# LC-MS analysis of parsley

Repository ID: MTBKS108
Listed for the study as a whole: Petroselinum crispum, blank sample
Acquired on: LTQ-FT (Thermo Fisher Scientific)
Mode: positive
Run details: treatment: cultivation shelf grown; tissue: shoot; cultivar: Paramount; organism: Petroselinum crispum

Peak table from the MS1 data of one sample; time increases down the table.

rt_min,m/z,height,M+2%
9.96,448.5393,4.5e4,-
9.96,517.4693,4.4e4,-
9.96,127.3372,4.1e4,-
9.96,609.5323,4.0e4,-
9.96,218.9827,3.7e4,-
9.99,502.6366,1.4e5,-
9.99,518.8377,1.2e5,-
9.99,921.4785,1.0e5,-
9.99,483.0728,9.0e4,-
9.99,671.9635,7.9e4,-
9.99,560.7586,7.8e4,-
9.99,479.8506,7.7e4,-
9.99,674.4837,7.6e4,-
9.99,368.6027,7.5e4,-
9.99,561.6342,6.8e4,-
9.99,480.1709,6.6e4,-
9.99,400.9383,6.0e4,-
9.99,656.8581,6.0e4,-
9.99,517.3452,5.9e4,-
9.99,747.8654,5.6e4,-
9.99,745.5400,5.3e4,-
9.99,519.9625,4.8e4,-
9.99,613.8635,4.5e4,-
9.99,450.7880,4.4e4,-
9.99,440.9323,4.4e4,-
9.99,259.9747,4.3e4,-
9.99,220.2978,3.8e4,-
10.02,296.9706,6.1e4,-
10.02,614.3583,6.0e4,-
10.02,527.0729,4.7e4,-
10.02,522.2273,4.6e4,-
10.05,614.3224,1.3e5,-
10.05,552.9016,9.3e4,-
10.05,394.9368,7.2e4,-
10.05,502.6421,6.5e4,-
10.05,552.9196,4.6e4,-
10.08,425.3002,5.4e4,-
10.14,691.1120,5.6e4,-
10.72,694.6806,1.3e5,71
10.72,274.8732,4.9e4,-
10.72,528.7559,3.8e4,-
10.76,292.8454,1.3e5,-
10.76,610.7192,1.3e5,-
10.76,206.8860,1.3e5,-
10.76,678.7068,1.2e5,-
10.76,526.7576,1.2e5,-
10.76,376.8067,1.2e5,-
10.76,962.5399,1.1e5,-
10.76,594.7451,1.0e5,-
10.76,778.6421,1.0e5,80
10.76,862.6042,1.0e5,83
10.76,964.5385,1.0e5,-
10.76,846.6301,9.8e4,-
10.76,762.6682,9.8e4,73
10.76,930.5923,9.3e4,-
10.76,510.7838,8.7e4,-
10.76,946.5655,7.7e4,76
10.76,442.7961,7.4e4,-
10.76,612.7172,7.1e4,-
10.76,848.6285,6.9e4,-
10.76,932.5895,6.7e4,-
10.76,1048.4997,6.6e4,-
10.76,680.7048,6.5e4,-
10.76,426.8224,6.1e4,-
10.76,1046.5022,6.0e4,-
10.76,1032.5262,5.9e4,-
10.76,882.5733,5.8e4,-
10.76,546.7279,5.4e4,-
10.76,358.8347,5.3e4,-
10.76,1030.5274,5.3e4,-
10.76,1014.5523,5.3e4,-
10.76,798.6132,5.1e4,-
10.76,669.6724,5.0e4,-
10.76,342.8609,5.0e4,-
10.76,830.6549,4.9e4,-
10.76,714.6507,4.8e4,-
10.76,630.6890,4.6e4,-
10.76,596.7433,4.5e4,-
10.76,821.6226,4.5e4,-
10.76,1016.5510,4.5e4,-
10.76,966.5360,4.3e4,-
10.76,668.6740,4.3e4,-
10.76,1132.4614,4.1e4,-
10.76,670.6720,4.0e4,-
10.76,753.6334,3.9e4,-
10.76,512.7819,3.9e4,-
10.76,820.6233,3.7e4,-
10.76,653.6984,3.6e4,-
10.79,206.8851,6.9e4,-
10.82,802.5708,1.3e5,-
10.82,884.5335,1.2e5,-
10.82,886.5312,9.1e4,-
10.82,868.5600,7.1e4,-
10.82,970.4934,6.8e4,-
10.82,968.4963,6.4e4,-
10.82,684.6630,6.1e4,-
10.82,768.6243,6.1e4,-
10.82,954.5194,4.7e4,-
10.82,784.5983,4.5e4,-
10.82,854.5847,4.5e4,-
